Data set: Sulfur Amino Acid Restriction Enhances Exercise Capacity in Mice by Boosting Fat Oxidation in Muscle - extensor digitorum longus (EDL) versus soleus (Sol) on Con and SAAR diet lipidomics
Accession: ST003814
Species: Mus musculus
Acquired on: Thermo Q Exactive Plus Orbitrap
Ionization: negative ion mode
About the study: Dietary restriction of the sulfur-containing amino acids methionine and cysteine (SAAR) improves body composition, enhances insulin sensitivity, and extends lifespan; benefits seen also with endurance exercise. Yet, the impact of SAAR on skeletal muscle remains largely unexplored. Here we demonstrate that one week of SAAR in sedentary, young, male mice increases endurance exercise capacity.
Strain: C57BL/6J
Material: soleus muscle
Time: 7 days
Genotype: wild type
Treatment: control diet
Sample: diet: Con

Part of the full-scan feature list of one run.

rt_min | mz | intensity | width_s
16.75 | 735.697 | 2.4e5 | 13
16.75 | 703.697 | 1.2e5 | 11
16.75 | 830.609 | 1.1e5 | 6
16.75 | 862.594 | 1.1e5 | 31
16.77 | 930.709 | 6.6e5 | 22
16.77 | 935.719 | 5.1e5 | 19
16.77 | 695.595 | 5.1e5 | 14
16.77 | 667.553 | 3.9e5 | 15
16.77 | 985.735 | 3.2e5 | 25
16.77 | 854.690 | 1.6e5 | 7
16.77 | 914.653 | 1.1e5 | 10
16.77 | 946.673 | 1.0e5 | 7
16.79 | 565.520 | 4.0e5 | 25
16.79 | 905.658 | 3.9e5 | 25
16.79 | 668.579 | 2.7e5 | 15
16.79 | 758.944 | 1.3e5 | 6
16.79 | 998.859 | 1.1e5 | 33
16.79 | 710.315 | 9.9e4 | 71
16.79 | 313.239 | 9.7e4 | 32
16.79 | 738.663 | 9.4e4 | 8
16.81 | 887.725 | 9.1e5 | 8
16.81 | 877.672 | 6.8e5 | 8
16.81 | 595.578 | 2.7e5 | 8
16.81 | 982.718 | 2.7e5 | 10
16.81 | 731.729 | 2.0e5 | 8
16.81 | 632.598 | 1.7e5 | 13
16.81 | 720.374 | 1.3e5 | 6
16.84 | 840.693 | 6.2e5 | 8
16.84 | 712.647 | 2.7e5 | 11
16.84 | 808.623 | 2.1e5 | 13
16.84 | 882.619 | 1.6e5 | 8
16.84 | 477.267 | 1.1e5 | 14
16.84 | 681.526 | 1.1e5 | 10
16.86 | 915.693 | 5.9e5 | 29
16.86 | 693.570 | 3.2e5 | 15
16.86 | 537.489 | 2.0e5 | 11
16.86 | 976.711 | 1.5e5 | 24
16.88 | 812.695 | 8.0e5 | 11
16.88 | 838.696 | 2.4e5 | 10
16.88 | 908.635 | 1.3e5 | 8
16.88 | 847.813 | 1.1e5 | 22
16.88 | 758.647 | 1.1e5 | 17
16.88 | 315.145 | 9.4e4 | 46
16.91 | 876.700 | 8.5e5 | 8
16.91 | 931.672 | 2.7e5 | 20
16.91 | 734.594 | 1.5e5 | 6
16.93 | 961.735 | 9.8e5 | 21
16.93 | 780.580 | 3.9e5 | 10
16.93 | 666.604 | 2.6e5 | 10
16.93 | 966.791 | 1.4e5 | 7
16.93 | 876.842 | 1.3e5 | 8
16.93 | 904.868 | 1.1e5 | 8
16.93 | 243.124 | 9.9e4 | 25
16.95 | 904.656 | 4.0e5 | 14
16.95 | 521.530 | 3.5e5 | 46
16.95 | 981.762 | 1.5e5 | 57
16.95 | 717.571 | 1.4e5 | 39
16.95 | 937.689 | 1.2e5 | 20
16.98 | 806.598 | 6.7e5 | 10
16.98 | 786.631 | 2.0e5 | 20
16.98 | 449.436 | 1.8e5 | 15
16.98 | 930.888 | 1.7e5 | 13
16.98 | 631.508 | 1.6e5 | 8
16.98 | 771.478 | 1.4e5 | 17
16.98 | 958.791 | 1.2e5 | 8
16.98 | 732.634 | 9.9e4 | 6
17.00 | 529.462 | 5.3e5 | 10
17.00 | 887.692 | 3.5e5 | 10
17.00 | 892.656 | 3.1e5 | 10
17.00 | 966.720 | 2.6e5 | 38
17.00 | 707.235 | 2.4e5 | 8
17.00 | 902.855 | 2.1e5 | 11
17.00 | 824.695 | 2.0e5 | 8
17.00 | 703.592 | 1.1e5 | 53
17.00 | 972.805 | 1.0e5 | 8
17.02 | 549.561 | 6.2e5 | 38
17.02 | 789.770 | 3.5e5 | 10
17.02 | 992.806 | 2.8e5 | 11
17.02 | 867.648 | 1.8e5 | 13
17.02 | 998.704 | 1.8e5 | 10
17.02 | 706.053 | 1.3e5 | 10
17.02 | 923.694 | 1.2e5 | 27
17.02 | 874.638 | 9.7e4 | 8
17.05 | 902.732 | 3.4e5 | 13
17.05 | 850.634 | 2.7e5 | 10
17.05 | 864.578 | 2.3e5 | 36
17.05 | 917.666 | 1.9e5 | 7
17.05 | 818.591 | 1.7e5 | 93
17.05 | 792.547 | 1.6e5 | 142
17.05 | 878.675 | 1.5e5 | 38
17.05 | 746.514 | 1.2e5 | 138
17.05 | 301.217 | 9.7e4 | 57
17.05 | 774.544 | 9.6e4 | 13
17.05 | 577.556 | 9.4e4 | 13
17.07 | 804.449 | 9.7e5 | 14
17.07 | 987.751 | 7.4e5 | 22
17.07 | 758.612 | 2.3e5 | 29
17.07 | 747.479 | 1.9e5 | 15
17.09 | 893.663 | 6.9e5 | 17
17.09 | 657.524 | 3.6e5 | 11
17.09 | 901.741 | 3.5e5 | 8
17.09 | 829.801 | 1.8e5 | 14
17.09 | 559.453 | 1.7e5 | 17
17.09 | 639.632 | 1.5e5 | 18
17.09 | 723.480 | 1.3e5 | 28
17.09 | 758.946 | 1.3e5 | 13
17.12 | 814.633 | 6.9e5 | 10
17.12 | 854.709 | 5.7e5 | 8
17.12 | 731.584 | 3.3e5 | 10
17.12 | 996.734 | 2.1e5 | 11
17.12 | 964.708 | 1.7e5 | 27
17.12 | 963.703 | 1.5e5 | 20
17.12 | 752.677 | 1.4e5 | 13
17.14 | 726.664 | 7.7e5 | 10
17.14 | 683.639 | 4.2e5 | 10
17.14 | 702.619 | 2.0e5 | 18
17.14 | 711.559 | 1.8e5 | 8
17.14 | 995.786 | 1.7e5 | 22
17.14 | 732.655 | 1.4e5 | 7
17.14 | 637.542 | 1.2e5 | 14
17.14 | 476.338 | 1.2e5 | 27
17.14 | 990.722 | 1.1e5 | 14
17.14 | 222.830 | 1.0e5 | 6
17.16 | 784.623 | 7.6e5 | 10
17.16 | 573.468 | 3.1e5 | 22
17.16 | 965.711 | 2.9e5 | 40
17.16 | 994.787 | 9.6e4 | 8
17.16 | 803.784 | 9.3e4 | 8
17.19 | 904.698 | 5.5e5 | 13
17.19 | 937.735 | 3.8e5 | 15
17.19 | 970.695 | 2.1e5 | 13
17.19 | 862.691 | 1.9e5 | 6
17.19 | 906.708 | 1.9e5 | 8
17.19 | 575.578 | 1.6e5 | 8
17.19 | 887.738 | 1.4e5 | 7
17.19 | 877.669 | 1.3e5 | 53
17.19 | 889.710 | 1.3e5 | 10
17.19 | 683.540 | 1.2e5 | 8
17.19 | 684.544 | 1.0e5 | 6
17.19 | 653.470 | 1.0e5 | 6
17.21 | 943.680 | 3.5e5 | 10
17.21 | 990.628 | 1.4e5 | 7
17.21 | 738.662 | 1.3e5 | 7
17.21 | 851.654 | 1.2e5 | 31
17.21 | 880.651 | 9.4e4 | 10
17.23 | 797.382 | 9.8e5 | 11
17.23 | 634.614 | 9.3e5 | 10
17.23 | 770.363 | 5.7e5 | 11
17.23 | 748.487 | 1.6e5 | 27
17.23 | 810.640 | 1.3e5 | 10
17.26 | 759.759 | 8.0e5 | 10
17.26 | 822.757 | 1.4e5 | 10
17.26 | 819.650 | 1.4e5 | 79
17.28 | 898.736 | 9.7e5 | 10
17.28 | 963.750 | 9.5e5 | 17
17.28 | 720.652 | 6.4e5 | 13
17.28 | 874.690 | 4.3e5 | 10
17.28 | 795.593 | 2.0e5 | 38
17.28 | 940.703 | 1.5e5 | 52
17.28 | 681.677 | 1.4e5 | 36
17.28 | 298.943 | 1.3e5 | 84
17.28 | 842.631 | 1.1e5 | 137
17.28 | 795.737 | 9.8e4 | 7
17.30 | 594.583 | 7.2e5 | 10
17.30 | 901.712 | 5.2e5 | 29
17.30 | 823.624 | 3.9e5 | 72
17.30 | 916.745 | 3.2e5 | 10
17.30 | 988.675 | 2.6e5 | 13
17.30 | 980.745 | 1.9e5 | 15
17.30 | 857.683 | 1.2e5 | 14
17.30 | 254.221 | 1.1e5 | 29
17.30 | 719.617 | 1.1e5 | 45
17.33 | 878.717 | 4.5e5 | 28
17.33 | 853.670 | 2.8e5 | 28
17.33 | 992.731 | 2.0e5 | 28
17.33 | 991.725 | 2.0e5 | 42
17.33 | 597.583 | 1.1e5 | 20
17.33 | 766.613 | 1.0e5 | 11
17.33 | 749.616 | 9.7e4 | 8
17.33 | 615.550 | 9.4e4 | 20
17.35 | 678.642 | 7.0e5 | 10
17.35 | 956.730 | 6.4e5 | 15
17.35 | 939.703 | 1.5e5 | 24
17.35 | 724.486 | 1.2e5 | 43
17.35 | 686.569 | 1.1e5 | 21
17.35 | 745.744 | 1.0e5 | 13
17.37 | 733.600 | 1.8e5 | 13
17.37 | 887.645 | 1.2e5 | 10
17.37 | 703.022 | 1.0e5 | 20
17.37 | 676.626 | 9.5e4 | 8
17.40 | 989.766 | 7.7e5 | 21
17.40 | 809.611 | 2.9e5 | 21
17.40 | 827.620 | 1.6e5 | 11
17.40 | 994.825 | 1.4e5 | 8
17.40 | 913.626 | 1.2e5 | 7
17.40 | 770.689 | 1.1e5 | 13
17.42 | 623.610 | 8.5e5 | 8
17.42 | 854.670 | 3.0e5 | 17
17.42 | 869.664 | 2.5e5 | 15
17.42 | 851.698 | 2.5e5 | 11
